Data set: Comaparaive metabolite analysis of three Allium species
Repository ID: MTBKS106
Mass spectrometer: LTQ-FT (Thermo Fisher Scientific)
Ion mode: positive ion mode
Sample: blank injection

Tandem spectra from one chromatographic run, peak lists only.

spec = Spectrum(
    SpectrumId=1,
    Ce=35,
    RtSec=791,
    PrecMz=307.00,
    Mz=[265.85, 283.01, 283.72],
    y=[100, 2, 5]
)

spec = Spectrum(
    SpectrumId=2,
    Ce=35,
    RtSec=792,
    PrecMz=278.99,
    Mz=[149.10, 193.03, 201.03, 203.04, 204.43, 205.03, 206.60, 207.24, 209.08, 211.11, 220.96, 223.14, 232.98, 234.94, 236.29, 237.37, 237.99, 243.31, 250.16, 251.11, 253.06, 255.70, 258.27, 260.92, 263.05, 264.06, 264.92, 278.76],
    y=[15, 33, 5, 2, 12, 28, 4, 9, 9, 2, 22, 6, 28, 42, 10, 20, 100, 4, 2, 4, 13, 7, 2, 41, 77, 9, 5, 3]
)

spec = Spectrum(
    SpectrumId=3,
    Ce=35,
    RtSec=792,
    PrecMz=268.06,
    Mz=[95.22, 109.07, 165.99, 202.05, 203.98, 205.12, 222.07, 223.19, 225.05, 227.02, 235.98, 240.10, 244.84, 249.85, 251.08, 252.01, 253.05, 254.29, 267.90],
    y=[2, 2, 3, 4, 8, 3, 5, 6, 2, 51, 3, 32, 10, 27, 13, 37, 100, 2, 4]
)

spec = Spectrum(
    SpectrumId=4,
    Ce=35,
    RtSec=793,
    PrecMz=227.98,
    Mz=[81.15, 88.17, 95.33, 102.21, 109.07, 116.05, 120.70, 129.75, 133.31, 158.13, 164.04, 165.18, 166.16, 167.03, 168.98, 172.00, 185.40, 186.99, 195.17, 200.02, 200.87, 201.76, 204.93, 209.08, 210.15, 211.18, 211.84, 220.07],
    y=[3, 6, 4, 8, 5, 5, 3, 3, 8, 2, 3, 3, 2, 3, 2, 5, 2, 100, 3, 3, 2, 2, 13, 6, 15, 5, 4, 6]
)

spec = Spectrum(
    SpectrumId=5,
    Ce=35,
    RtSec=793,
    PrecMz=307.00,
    Mz=[260.08, 261.15, 265.86, 275.99, 283.25, 283.93],
    y=[2, 3, 100, 2, 4, 3]
)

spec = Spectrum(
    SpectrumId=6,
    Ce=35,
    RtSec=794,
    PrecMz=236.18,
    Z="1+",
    Mz=[86.08, 87.24, 151.13, 166.17, 221.05],
    y=[36, 24, 8, 100, 3]
)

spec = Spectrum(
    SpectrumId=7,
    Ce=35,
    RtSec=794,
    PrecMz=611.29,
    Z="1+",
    Mz=[174.06, 192.23, 195.18, 196.12, 236.17, 237.13, 337.30, 354.26, 365.22, 366.27, 367.41, 368.26, 369.20, 397.26, 398.28, 399.21, 435.05, 436.29, 437.22, 438.24, 448.26, 449.27, 450.25, 578.21, 579.39, 592.33, 593.31],
    y=[2, 3, 13, 7, 5, 3, 3, 2, 5, 13, 3, 6, 10, 44, 100, 20, 2, 6, 12, 2, 38, 100, 24, 30, 10, 2, 4]
)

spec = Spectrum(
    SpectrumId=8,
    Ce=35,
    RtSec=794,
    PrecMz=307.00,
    Mz=[265.89, 283.64],
    y=[100, 6]
)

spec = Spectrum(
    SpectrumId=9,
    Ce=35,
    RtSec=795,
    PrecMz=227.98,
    Mz=[86.15, 88.21, 97.19, 101.24, 102.20, 109.16, 116.11, 130.23, 133.48, 145.25, 147.02, 165.02, 167.21, 172.19, 175.14, 182.14, 183.62, 184.97, 186.96, 191.29, 192.31, 200.12, 204.88, 207.00, 209.08, 210.20, 211.08, 212.14],
    y=[3, 11, 4, 2, 11, 3, 4, 2, 9, 5, 3, 3, 3, 3, 3, 2, 7, 4, 100, 5, 2, 8, 8, 2, 9, 8, 3, 5]
)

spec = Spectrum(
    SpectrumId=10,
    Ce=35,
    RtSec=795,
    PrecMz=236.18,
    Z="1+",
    Mz=[86.17, 87.22, 151.19, 166.09, 221.21],
    y=[45, 26, 9, 100, 3]
)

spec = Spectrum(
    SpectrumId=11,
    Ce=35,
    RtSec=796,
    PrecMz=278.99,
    Mz=[149.08, 193.05, 204.91, 207.15, 209.18, 221.07, 223.14, 233.15, 235.02, 237.84, 252.97, 255.52, 260.81, 262.96, 264.00, 265.00, 278.80],
    y=[10, 11, 34, 5, 3, 7, 3, 4, 18, 100, 6, 6, 21, 29, 5, 3, 2]
)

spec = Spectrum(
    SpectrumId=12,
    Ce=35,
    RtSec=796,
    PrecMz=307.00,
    Mz=[265.88, 283.64],
    y=[100, 5]
)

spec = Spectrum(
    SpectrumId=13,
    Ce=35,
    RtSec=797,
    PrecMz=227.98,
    Mz=[102.21, 133.70, 186.92, 200.29, 204.91, 210.20, 211.32, 212.28],
    y=[5, 2, 100, 4, 6, 9, 3, 3]
)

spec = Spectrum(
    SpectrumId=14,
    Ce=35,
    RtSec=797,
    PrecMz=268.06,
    Mz=[108.98, 167.12, 168.08, 196.98, 204.02, 205.00, 211.29, 212.06, 221.83, 223.07, 224.04, 225.02, 226.98, 239.94, 244.88, 249.87, 251.09, 252.06, 252.94],
    y=[3, 2, 4, 2, 7, 3, 4, 4, 2, 6, 3, 2, 43, 23, 8, 25, 8, 43, 100]
)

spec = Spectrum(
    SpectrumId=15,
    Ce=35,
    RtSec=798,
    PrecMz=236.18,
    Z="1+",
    Mz=[86.11, 87.15, 151.07, 166.11, 221.12],
    y=[50, 25, 7, 100, 4]
)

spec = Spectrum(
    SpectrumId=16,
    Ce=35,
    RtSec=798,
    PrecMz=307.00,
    Mz=[265.84, 283.61],
    y=[100, 6]
)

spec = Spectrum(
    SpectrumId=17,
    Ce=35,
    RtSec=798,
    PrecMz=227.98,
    Mz=[87.63, 88.29, 102.17, 116.24, 128.21, 130.22, 134.97, 148.24, 149.09, 155.95, 165.14, 166.03, 184.10, 185.21, 186.97, 190.06, 191.30, 199.35, 200.10, 204.98, 208.99, 210.01, 211.30, 216.92, 218.89],
    y=[4, 5, 3, 2, 6, 4, 4, 3, 3, 2, 4, 4, 4, 3, 100, 2, 3, 3, 4, 8, 3, 11, 2, 3, 2]
)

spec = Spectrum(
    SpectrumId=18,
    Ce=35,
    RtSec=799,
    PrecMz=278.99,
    Mz=[148.98, 193.03, 201.12, 204.50, 205.13, 207.20, 208.98, 211.03, 221.14, 222.96, 231.73, 233.03, 234.98, 237.34, 238.02, 239.09, 250.75, 252.86, 255.24, 255.87, 258.22, 260.96, 262.94, 264.00, 264.92],
    y=[12, 24, 2, 10, 17, 9, 6, 2, 17, 5, 3, 9, 38, 18, 100, 2, 4, 8, 6, 6, 3, 26, 65, 9, 5]
)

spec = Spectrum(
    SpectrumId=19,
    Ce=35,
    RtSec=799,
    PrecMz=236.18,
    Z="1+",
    Mz=[86.12, 87.12, 151.10, 166.11, 221.25],
    y=[50, 27, 9, 100, 4]
)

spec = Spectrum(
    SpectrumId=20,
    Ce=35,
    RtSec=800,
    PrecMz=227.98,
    Mz=[71.25, 88.08, 116.01, 135.06, 166.16, 181.97, 184.09, 187.01, 191.18, 200.15, 205.07, 208.17, 208.94, 210.08, 211.08, 212.15, 219.91],
    y=[2, 4, 3, 3, 4, 4, 3, 100, 2, 3, 7, 3, 7, 10, 4, 3, 3]
)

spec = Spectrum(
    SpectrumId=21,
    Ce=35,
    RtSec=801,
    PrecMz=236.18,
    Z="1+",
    Mz=[86.15, 87.20, 151.12, 166.12, 221.13],
    y=[44, 22, 9, 100, 4]
)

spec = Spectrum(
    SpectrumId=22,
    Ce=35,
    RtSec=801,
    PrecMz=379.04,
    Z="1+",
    Mz=[309.96, 310.97, 337.78],
    y=[34, 100, 2]
)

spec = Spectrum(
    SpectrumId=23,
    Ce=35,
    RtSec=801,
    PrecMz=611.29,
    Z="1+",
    Mz=[174.21, 195.08, 196.20, 224.18, 236.18, 237.16, 337.29, 365.31, 366.26, 367.22, 368.22, 369.17, 397.35, 398.29, 399.29, 435.38, 436.30, 437.21, 438.31, 448.23, 449.23, 450.22, 578.25, 579.30, 592.33, 593.34],
    y=[2, 12, 6, 2, 6, 3, 2, 6, 11, 3, 7, 11, 47, 96, 17, 4, 6, 12, 2, 42, 100, 16, 32, 8, 4, 5]
)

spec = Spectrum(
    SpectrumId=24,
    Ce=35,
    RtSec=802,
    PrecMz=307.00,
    Mz=[265.91, 275.94, 283.55],
    y=[100, 3, 7]
)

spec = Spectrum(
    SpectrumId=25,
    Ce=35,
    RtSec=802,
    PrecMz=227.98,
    Mz=[88.11, 95.04, 116.16, 130.14, 154.20, 157.10, 166.33, 184.05, 186.97, 199.82, 205.02, 208.07, 209.05, 210.09, 210.98, 212.03],
    y=[9, 3, 3, 3, 2, 2, 3, 5, 100, 3, 9, 2, 5, 7, 7, 3]
)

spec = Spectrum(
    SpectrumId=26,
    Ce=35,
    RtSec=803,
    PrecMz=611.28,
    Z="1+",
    Mz=[195.15, 196.09, 224.21, 236.15, 237.11, 337.27, 365.28, 366.27, 367.23, 368.19, 369.20, 370.19, 397.25, 398.27, 399.24, 435.35, 436.23, 437.23, 448.26, 449.23, 450.23, 578.21, 579.23, 592.26, 593.29],
    y=[14, 5, 2, 6, 3, 2, 6, 10, 3, 4, 9, 2, 46, 87, 16, 3, 6, 13, 37, 100, 18, 29, 8, 4, 3]
)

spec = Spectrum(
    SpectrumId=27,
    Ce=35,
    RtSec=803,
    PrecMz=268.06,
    Mz=[168.82, 184.32, 201.80, 204.05, 221.91, 223.18, 225.14, 227.02, 236.32, 240.08, 244.98, 249.92, 251.04, 251.96, 252.88, 254.12, 267.94],
    y=[2, 3, 7, 12, 2, 6, 6, 45, 3, 35, 5, 29, 7, 52, 100, 3, 4]
)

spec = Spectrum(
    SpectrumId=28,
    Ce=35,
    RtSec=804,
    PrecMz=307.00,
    Mz=[265.83, 283.63],
    y=[100, 6]
)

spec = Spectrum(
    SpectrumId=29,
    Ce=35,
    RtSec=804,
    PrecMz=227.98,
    Mz=[72.19, 85.20, 88.25, 102.14, 121.04, 144.27, 163.48, 172.11, 176.77, 181.61, 183.25, 184.19, 187.02, 189.96, 196.12, 200.13, 204.84, 207.79, 209.14, 210.03, 212.04, 227.87],
    y=[4, 2, 3, 5, 2, 3, 2, 2, 3, 5, 2, 2, 100, 3, 3, 2, 11, 7, 5, 10, 6, 2]
)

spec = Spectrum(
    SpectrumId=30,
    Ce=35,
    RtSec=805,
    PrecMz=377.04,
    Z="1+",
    Mz=[308.00, 308.99],
    y=[31, 100]
)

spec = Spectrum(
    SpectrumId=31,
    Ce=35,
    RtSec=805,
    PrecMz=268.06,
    Mz=[95.21, 167.25, 202.14, 204.01, 211.36, 212.19, 222.11, 226.99, 240.03, 244.88, 249.82, 251.08, 252.04, 252.97, 253.97, 258.97, 267.82],
    y=[3, 3, 8, 11, 2, 3, 5, 29, 39, 4, 26, 4, 57, 100, 2, 5, 2]
)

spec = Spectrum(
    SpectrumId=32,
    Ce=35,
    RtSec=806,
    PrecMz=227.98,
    Mz=[88.15, 102.05, 116.17, 130.16, 133.43, 134.14, 135.33, 144.23, 156.11, 165.14, 172.14, 182.17, 184.07, 186.94, 190.18, 199.24, 200.13, 204.94, 210.05, 211.02, 212.08],
    y=[2, 3, 3, 2, 2, 3, 2, 4, 3, 2, 3, 3, 5, 100, 4, 6, 3, 13, 16, 3, 4]
)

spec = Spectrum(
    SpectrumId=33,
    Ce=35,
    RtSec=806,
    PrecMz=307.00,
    Mz=[265.86, 283.48],
    y=[100, 6]
)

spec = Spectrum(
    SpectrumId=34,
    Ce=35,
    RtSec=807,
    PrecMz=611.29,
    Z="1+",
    Mz=[174.14, 195.18, 196.13, 225.20, 236.23, 237.26, 355.27, 365.16, 366.22, 367.39, 368.26, 369.28, 370.21, 381.22, 397.24, 398.21, 399.28, 435.41, 436.25, 437.13, 438.16, 448.19, 449.19, 450.25, 578.30, 579.35, 593.32],
    y=[3, 15, 7, 2, 8, 4, 2, 5, 14, 4, 6, 9, 2, 2, 45, 93, 20, 3, 10, 14, 4, 40, 100, 23, 31, 10, 4]
)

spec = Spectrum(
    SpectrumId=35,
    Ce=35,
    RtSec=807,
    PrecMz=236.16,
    Mz=[86.11, 87.11, 151.08, 166.10, 221.03],
    y=[45, 23, 9, 100, 4]
)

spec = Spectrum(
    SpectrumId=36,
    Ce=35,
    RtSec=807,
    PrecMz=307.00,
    Mz=[261.09, 265.84, 283.57],
    y=[2, 100, 7]
)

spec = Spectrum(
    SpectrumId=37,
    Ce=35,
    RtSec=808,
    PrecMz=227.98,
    Mz=[88.07, 95.22, 102.06, 116.29, 128.24, 130.23, 165.38, 166.22, 184.07, 186.99, 190.04, 200.16, 204.88, 209.96],
    y=[4, 3, 5, 6, 3, 2, 2, 3, 5, 100, 2, 5, 6, 6]
)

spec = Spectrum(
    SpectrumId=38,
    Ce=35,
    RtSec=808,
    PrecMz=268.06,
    Mz=[123.09, 197.10, 202.10, 204.04, 211.60, 212.22, 221.83, 223.12, 224.35, 225.26, 226.31, 227.10, 239.88, 245.02, 249.30, 250.08, 251.16, 252.01, 252.98, 267.93],
    y=[2, 2, 3, 10, 2, 3, 3, 4, 2, 3, 3, 35, 32, 9, 6, 29, 6, 48, 100, 3]
)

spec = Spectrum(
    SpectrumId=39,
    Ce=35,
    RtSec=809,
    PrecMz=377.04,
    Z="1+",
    Mz=[308.05, 309.06],
    y=[37, 100]
)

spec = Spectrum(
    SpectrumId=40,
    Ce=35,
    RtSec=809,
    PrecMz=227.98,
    Mz=[187.04, 204.90, 210.14],
    y=[100, 3, 2]
)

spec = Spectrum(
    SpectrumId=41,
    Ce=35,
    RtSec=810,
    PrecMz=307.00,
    Mz=[265.96, 283.55],
    y=[100, 7]
)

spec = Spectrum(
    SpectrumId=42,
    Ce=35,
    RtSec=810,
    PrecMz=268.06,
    Mz=[95.02, 166.01, 167.07, 202.03, 204.08, 212.13, 223.33, 225.44, 227.08, 231.33, 239.94, 244.82, 249.91, 251.00, 252.03, 252.91],
    y=[2, 2, 2, 6, 7, 3, 3, 2, 25, 3, 31, 8, 24, 5, 56, 100]
)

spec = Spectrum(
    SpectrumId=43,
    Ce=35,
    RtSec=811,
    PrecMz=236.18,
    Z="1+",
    Mz=[86.15, 87.16, 151.20, 166.10, 221.19],
    y=[47, 26, 7, 100, 3]
)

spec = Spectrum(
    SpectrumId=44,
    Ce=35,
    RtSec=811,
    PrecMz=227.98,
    Mz=[88.12, 95.03, 102.16, 109.18, 116.22, 130.34, 133.37, 135.19, 149.24, 182.14, 186.90, 189.92, 199.80, 205.05, 207.76, 210.14, 211.03, 212.16, 218.60],
    y=[3, 3, 2, 3, 4, 4, 3, 3, 2, 4, 100, 2, 7, 5, 2, 10, 5, 8, 3]
)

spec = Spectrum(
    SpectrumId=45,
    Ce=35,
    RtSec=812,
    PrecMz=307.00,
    Mz=[265.83, 283.43],
    y=[100, 7]
)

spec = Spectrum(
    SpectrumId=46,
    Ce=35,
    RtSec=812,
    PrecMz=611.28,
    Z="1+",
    Mz=[174.09, 195.13, 196.18, 224.17, 225.12, 236.15, 237.22, 365.22, 366.16, 367.16, 368.17, 369.27, 397.19, 398.26, 399.27, 435.36, 436.17, 437.16, 448.18, 449.16, 450.21, 578.28, 579.40, 592.31, 593.29],
    y=[2, 14, 6, 2, 2, 5, 3, 5, 11, 3, 6, 10, 40, 93, 14, 3, 7, 12, 42, 100, 16, 31, 7, 3, 5]
)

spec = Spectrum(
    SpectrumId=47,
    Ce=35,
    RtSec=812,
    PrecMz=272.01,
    Mz=[81.41, 144.21, 147.30, 148.26, 173.34, 175.35, 197.13, 198.25, 201.54, 206.10, 211.10, 212.75, 220.01, 226.07, 227.96, 229.29, 230.79, 232.12, 240.25, 241.97, 242.81, 243.89, 246.07, 249.12, 252.99, 254.06, 256.94, 262.77],
    y=[11, 13, 35, 22, 13, 14, 9, 19, 40, 9, 35, 15, 16, 100, 48, 41, 79, 14, 19, 19, 9, 63, 39, 11, 41, 40, 50, 29]
)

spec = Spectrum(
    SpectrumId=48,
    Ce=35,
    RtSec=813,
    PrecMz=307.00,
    Mz=[260.09, 261.07, 265.90, 283.38],
    y=[2, 2, 100, 7]
)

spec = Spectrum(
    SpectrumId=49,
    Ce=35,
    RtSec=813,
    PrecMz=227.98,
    Mz=[88.25, 102.26, 116.26, 121.27, 130.24, 165.19, 166.01, 167.09, 168.50, 182.14, 184.03, 187.00, 191.19, 199.99, 204.98, 209.28, 210.14, 212.31, 219.01],
    y=[8, 5, 4, 2, 3, 6, 3, 2, 2, 3, 5, 100, 2, 8, 6, 10, 11, 2, 3]
)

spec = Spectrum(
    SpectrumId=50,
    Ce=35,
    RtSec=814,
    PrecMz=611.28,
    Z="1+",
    Mz=[195.08, 196.14, 236.13, 237.22, 337.13, 365.23, 366.21, 367.11, 368.21, 369.17, 381.18, 397.19, 398.20, 399.28, 435.26, 436.22, 437.11, 448.28, 449.20, 450.17, 577.60, 578.30, 579.28, 592.27, 593.23],
    y=[12, 5, 4, 4, 2, 6, 13, 2, 5, 10, 2, 40, 100, 19, 3, 7, 12, 50, 93, 18, 3, 32, 9, 2, 4]
)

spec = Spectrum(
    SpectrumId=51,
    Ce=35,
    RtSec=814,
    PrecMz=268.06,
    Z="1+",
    Mz=[95.05, 166.11, 197.15, 201.96, 204.05, 209.27, 211.20, 212.21, 222.07, 223.12, 226.98, 236.02, 239.95, 244.97, 249.47, 250.11, 251.08, 252.06, 252.96, 267.86],
    y=[2, 3, 2, 4, 11, 2, 3, 6, 4, 9, 45, 5, 32, 10, 13, 24, 8, 35, 100, 3]
)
